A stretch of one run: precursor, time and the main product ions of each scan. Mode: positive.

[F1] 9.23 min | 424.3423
strong (>30%): 424.341
medium (5-30%): 95.085 109.106 121.099 129.073 135.114 144.100 161.130 173.125 177.090 184.070 189.164 191.108 235.155 277.219 309.219 329.200 353.197

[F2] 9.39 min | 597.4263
strong (>30%): 597.424
medium (5-30%): 126.091 128.105 155.012 199.144 293.211 315.204 327.191 328.233 329.206 329.241 343.159 344.161 468.299 529.428 538.382 555.415 580.423

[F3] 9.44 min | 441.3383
strong (>30%): 441.342
medium (5-30%): 95.086 107.085 149.095 161.131 163.110 163.147 165.090 173.133 175.147 177.162 203.144 219.172 220.174 247.169 301.213 345.193 423.323

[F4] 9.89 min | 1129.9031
strong (>30%): 359.296 360.298
medium (5-30%): 323.272 341.284
weak (<5%): 135.117 149.132 163.147 169.121 177.163 191.179 195.137 209.153 223.169 245.226 249.185 263.200 342.287 361.301

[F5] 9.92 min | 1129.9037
strong (>30%): 359.297 360.298
medium (5-30%): 323.273 341.284
weak (<5%): 149.132 163.148 169.122 177.163 191.179 195.137 209.153 223.169 237.184 245.226 249.184 263.200 342.287 361.301

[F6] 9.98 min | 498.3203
strong (>30%): 124.039
medium (5-30%): 125.042 357.278 433.259 451.273 480.307 498.320
weak (<5%): 91.056 147.111 175.145 184.072 195.137 205.156 247.171 277.179 358.277 415.254 481.310

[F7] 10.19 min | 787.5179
strong (>30%): 397.271 413.238 431.244 449.256 450.259 787.519
medium (5-30%): 205.123 339.270 357.278 380.813 414.237 415.277 429.208 432.247 447.217 449.350 600.888 785.484

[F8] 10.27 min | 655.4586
strong (>30%): 337.182 355.192
medium (5-30%): 335.172 338.184 353.194 356.195 357.194 373.203
weak (<5%): 271.086 299.116 336.181 339.184 354.197 637.448 638.451 655.459

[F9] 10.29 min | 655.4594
strong (>30%): 337.181 355.193
medium (5-30%): 335.174 336.183 338.184 339.184 353.195 356.195 357.195 655.458
weak (<5%): 170.995 185.011 271.085 299.116 354.193 373.202

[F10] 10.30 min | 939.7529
strong (>30%): 357.231 639.486 640.490
medium (5-30%): 339.220 340.222 358.233 375.241 641.493
weak (<5%): 376.245

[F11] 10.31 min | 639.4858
strong (>30%): 339.220 357.229 375.241
medium (5-30%): 321.208 340.224 341.219 358.233 376.243 496.334 639.485
weak (<5%): 273.100 321.172 322.212 323.250 335.125 341.150 343.229 359.235

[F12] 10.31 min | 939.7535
strong (>30%): 357.231 639.487 640.490
medium (5-30%): 339.220 358.235 375.240 641.493
weak (<5%): 340.223 376.244

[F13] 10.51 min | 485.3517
strong (>30%): 96.090 115.091 161.133 163.126 171.114 175.145 201.165 215.182 222.124 229.189 247.205 327.169 395.249 423.344 424.371 447.240 453.308 483.307

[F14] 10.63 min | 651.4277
strong (>30%): 353.176 371.187
medium (5-30%): 350.264 354.180 355.178 369.189 370.191 372.190 373.188 389.197 651.429
weak (<5%): 185.007 299.117 321.241 349.158 351.164 352.181 391.200

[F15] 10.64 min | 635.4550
strong (>30%): 337.205 355.215 373.226
medium (5-30%): 321.238 335.128 338.212 339.198 356.217 357.222 359.199 371.183 374.228 375.222 570.350 635.453
weak (<5%): 322.242 588.365 633.364

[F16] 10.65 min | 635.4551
strong (>30%): 337.205 355.215 373.225
medium (5-30%): 321.239 335.125 338.207 339.173 356.219 371.186 374.233 589.368 616.358 635.454
weak (<5%): 327.238 335.194 337.136 375.227 616.455

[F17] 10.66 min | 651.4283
strong (>30%): 353.175 371.186 372.191
medium (5-30%): 170.989 271.081 304.260 321.238 350.266 351.268 354.176 355.180 369.191 370.185 373.191 389.197 391.202 651.425
weak (<5%): 351.200

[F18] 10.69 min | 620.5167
strong (>30%): 321.240
medium (5-30%): 322.244
weak (<5%): 323.247 540.007

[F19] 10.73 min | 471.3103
strong (>30%): 471.311
medium (5-30%): 121.100 127.038 133.102 135.115 147.117 149.131 153.054 159.117 161.132 177.127 195.135 213.163 321.255 339.271 357.277 435.290 453.300

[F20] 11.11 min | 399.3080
strong (>30%): 399.308
medium (5-30%): 100.054 105.079 125.094 131.978 175.168 193.028 315.988 317.892 337.089 339.219 341.210 349.220 355.196 370.255 379.217 393.430 397.212

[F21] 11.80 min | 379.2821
strong (>30%): 379.283
medium (5-30%): 130.925 149.012 150.996 155.012 159.116 163.148 167.002 167.046 174.989 187.009 191.000 200.990 306.274 325.175 335.166 336.171 373.187

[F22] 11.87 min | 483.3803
strong (>30%): 483.379
medium (5-30%): 102.055 115.048 123.061 127.886 139.126 157.015 167.015 331.191 337.059 338.253 360.144 361.174 381.803 382.332 395.321 453.366 481.363

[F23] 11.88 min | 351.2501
strong (>30%): 179.141 349.273
medium (5-30%): 95.105 97.067 99.057 123.079 148.094 159.124 161.136 164.941 171.005 192.038 197.045 311.205 331.259 334.320 349.180 351.253

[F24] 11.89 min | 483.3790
strong (>30%): 483.379
medium (5-30%): 135.121 140.063 154.994 168.065 218.037 223.017 241.066 281.978 290.126 302.970 311.103 327.065 341.151 418.271 426.297 453.377 481.361

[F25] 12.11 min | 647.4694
strong (>30%): 647.470
medium (5-30%): 121.102 127.987 146.117 157.126 189.083 195.158 199.169 207.035 223.127 284.286 291.114 335.126 401.973 420.180 447.225 458.276 484.846

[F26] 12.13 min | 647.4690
strong (>30%): 647.472
medium (5-30%): 175.131 211.139 263.151 264.268 269.163 273.209 303.150 327.213 332.991 335.113 336.158 336.264 339.289 442.491 444.320 601.997 612.902

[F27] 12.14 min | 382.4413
strong (>30%): 382.442
medium (5-30%): 97.030 98.986 112.039 131.082 148.072 152.998 194.085 197.067 210.003 212.243 214.256 247.188 265.274 303.084 321.271 343.227 377.064

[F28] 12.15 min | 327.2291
strong (>30%): 327.229
medium (5-30%): 91.049 97.995 124.084 133.111 151.155 173.075 186.224 188.007 194.054 197.151 206.075 215.888 231.122 233.901 282.279 283.134 283.245

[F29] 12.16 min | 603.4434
strong (>30%): 603.443
medium (5-30%): 95.089 96.077 140.069 157.095 162.066 203.090 216.762 261.040 267.194 299.162 301.139 327.222 351.253 480.135 492.302 500.855 582.392

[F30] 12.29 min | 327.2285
strong (>30%): 327.227
medium (5-30%): 76.922 125.092 126.966 131.048 136.044 148.971 163.047 163.151 184.862 192.868 201.002 217.861 227.019 248.906 271.248 298.135 325.215

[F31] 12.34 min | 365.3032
strong (>30%): 365.301
medium (5-30%): 45.983 118.072 149.024 155.078 165.969 170.951 204.884 248.170 251.847 258.058 259.241 268.759 278.120 307.077 331.248 331.289 363.217

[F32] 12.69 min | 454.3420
strong (>30%): 120.079 172.048 454.341
medium (5-30%): 103.057 146.998 164.995 166.086 173.052 174.070 178.999 182.081 250.181 306.285 315.205 371.149 395.254 416.683 417.187

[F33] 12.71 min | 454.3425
strong (>30%): 120.081 166.087 454.340
medium (5-30%): 121.081 172.050 173.000 173.995 204.850 282.323 305.282 317.145 317.205 347.144 354.070 356.217 387.171 416.205 439.323

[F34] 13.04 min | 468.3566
strong (>30%): 468.355
medium (5-30%): 95.083 135.111 140.072 149.131 155.013 158.963 171.010 175.000 186.065 214.028 283.281 305.280 318.277 340.189 387.169 391.067 466.527

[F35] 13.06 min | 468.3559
strong (>30%): 468.356
medium (5-30%): 125.098 141.966 172.115 181.054 186.063 187.061 260.988 263.032 321.149 327.248 327.971 336.963 367.022 385.821 466.280 466.432 466.537

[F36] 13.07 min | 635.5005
strong (>30%): 635.499
medium (5-30%): 137.133 155.013 179.107 185.115 185.887 271.096 311.297 323.211 360.256 367.221 389.255 396.292 410.271 431.172 523.466 591.386 633.405

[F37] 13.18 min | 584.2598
strong (>30%): 299.137
medium (5-30%): 227.116 286.128 288.147 297.123 300.144 301.154 584.259
weak (<5%): 211.087 225.106 228.121 269.101 269.145 271.142 273.139 287.133 298.123 523.243

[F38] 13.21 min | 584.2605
strong (>30%): 299.137 301.152
medium (5-30%): 166.093 273.117 286.129 288.144 297.124 300.140 538.393
weak (<5%): 226.112 227.114 237.109 257.122 297.115 298.124 299.058 299.209 344.170

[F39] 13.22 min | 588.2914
strong (>30%): 301.153
medium (5-30%): 288.145 302.156
weak (<5%): 273.122 273.155 289.149 299.137 300.142 303.160 588.289

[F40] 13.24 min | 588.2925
strong (>30%): 301.154
medium (5-30%): 288.146 302.156
weak (<5%): 273.122 273.158 289.149 299.138 303.160 588.292

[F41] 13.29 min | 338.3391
strong (>30%): 99.082 109.099 111.114 132.044 134.096 135.113 139.114 147.120 162.002 170.976 171.100 174.080 227.146 252.142 255.124 262.160 267.193 317.295

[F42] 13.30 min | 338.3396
strong (>30%): 107.089 118.052 131.084 134.095 140.119 151.051 157.099 193.055 202.033 213.112 226.147 241.157 251.994 253.087 268.200 284.291 296.146 300.117

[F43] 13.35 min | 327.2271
strong (>30%): 327.227
medium (5-30%): 118.063 121.097 143.958 148.090 148.124 157.101 158.990 210.881 217.872 232.798 238.056 242.245 247.036 251.917 284.294 285.297 325.215

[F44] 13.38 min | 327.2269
strong (>30%): 327.225
medium (5-30%): 97.103 109.101 117.095 125.093 182.042 186.223 207.127 212.878 216.887 223.063 230.862 232.886 247.239 256.267 261.890 284.288 325.209

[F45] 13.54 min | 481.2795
strong (>30%): 481.279
medium (5-30%): 175.149 189.008 243.071 272.126 312.009 337.969 339.187 344.147 344.217 350.181 354.786 361.965 364.039 383.196 437.272 437.319 479.217

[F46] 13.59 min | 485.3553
strong (>30%): 485.356
medium (5-30%): 147.042 159.032 186.985 189.120 210.148 224.100 239.099 241.073 262.198 290.853 327.998 342.217 366.133 377.146 393.360 469.338 483.356

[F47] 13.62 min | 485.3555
strong (>30%): 485.354
medium (5-30%): 121.066 124.086 137.053 176.057 204.155 205.187 229.193 271.238 316.116 327.225 367.222 377.988 391.399 427.078 443.337 462.905 483.287

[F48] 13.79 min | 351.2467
strong (>30%): 284.290 304.245
medium (5-30%): 107.087 109.097 123.078 125.064 130.125 181.819 198.996 199.970 202.166 205.118 229.193 233.893 282.273 288.856 313.206 349.175

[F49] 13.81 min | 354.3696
strong (>30%): 284.292 354.369
medium (5-30%): 116.110 285.293
weak (<5%): 116.057 128.099 143.070 148.088 158.150 167.104 170.118 186.182 228.112 230.133 260.893 267.276 317.198 320.119

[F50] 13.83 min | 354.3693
strong (>30%): 284.293 354.368
medium (5-30%): 146.063 158.147 169.160 192.185 240.145 269.161 283.845 285.296 315.226
weak (<5%): 112.126 145.058 180.126 187.075 230.238 247.195 352.353

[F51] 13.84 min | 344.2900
strong (>30%): 344.291
medium (5-30%): 105.033 111.080 130.075 133.101 137.972 147.107 196.999 223.045 250.991 251.728 255.918 273.226 313.235 328.261 328.797 329.122 329.268

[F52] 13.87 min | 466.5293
strong (>30%): 464.303 466.532
medium (5-30%): 107.082 152.992 154.054 156.014 158.970 195.070 202.995 214.251 220.045 231.159 286.231 298.344 312.202 325.171 362.271 407.146

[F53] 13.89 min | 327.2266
strong (>30%): 327.227
medium (5-30%): 111.120 115.964 121.103 152.965 172.165 178.078 186.218 192.871 212.234 220.866 225.877 236.922 247.202 256.261 284.298 309.206 325.212

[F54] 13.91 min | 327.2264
strong (>30%): 327.227
medium (5-30%): 123.120 125.115 139.146 172.946 179.143 186.217 194.877 216.894 220.863 228.890 233.897 234.899 238.876 243.874 256.267 261.888 325.209

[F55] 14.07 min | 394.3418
strong (>30%): 394.344
medium (5-30%): 134.096 323.254
weak (<5%): 116.153 136.114 150.026 155.987 172.089 185.012 189.011 192.026 197.058 203.019 282.217 313.176 322.253 335.715 349.228

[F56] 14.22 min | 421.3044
strong (>30%): 365.245 421.306
medium (5-30%): 116.983 126.983 149.023 149.135 155.040 165.019 167.040 188.085 239.063 293.136 309.190 329.238 341.240 354.179 362.018 366.237

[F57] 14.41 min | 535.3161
strong (>30%): 318.793 535.323
medium (5-30%): 151.147 161.090 164.037 167.035 191.080 205.073 215.811 259.140 285.089 290.800 336.800 363.789 381.804 395.089 423.361 453.829

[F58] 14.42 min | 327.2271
strong (>30%): 327.226
medium (5-30%): 128.967 158.189 172.797 193.874 196.116 205.108 210.886 215.887 221.866 233.898 239.112 243.888 251.901 261.889 271.256 297.049 325.210

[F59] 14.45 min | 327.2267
strong (>30%): 327.228
medium (5-30%): 101.859 107.082 166.108 194.867 203.140 215.889 220.871 223.860 230.862 233.895 235.240 238.918 243.885 252.938 261.895 277.101 325.210

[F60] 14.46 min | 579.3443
strong (>30%): 579.345
medium (5-30%): 84.093 133.087 146.910 159.962 178.065 224.130 227.104 243.183 287.103 302.128 327.229 328.234 337.173 357.213 447.281 512.274 533.417

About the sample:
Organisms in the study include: Homo sapiens, Rattus norvegicus
Acquired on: maXis
Preparation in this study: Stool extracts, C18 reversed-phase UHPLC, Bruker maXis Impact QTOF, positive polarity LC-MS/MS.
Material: stool
Method: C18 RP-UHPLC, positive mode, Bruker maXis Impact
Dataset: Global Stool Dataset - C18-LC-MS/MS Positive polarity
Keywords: Stool
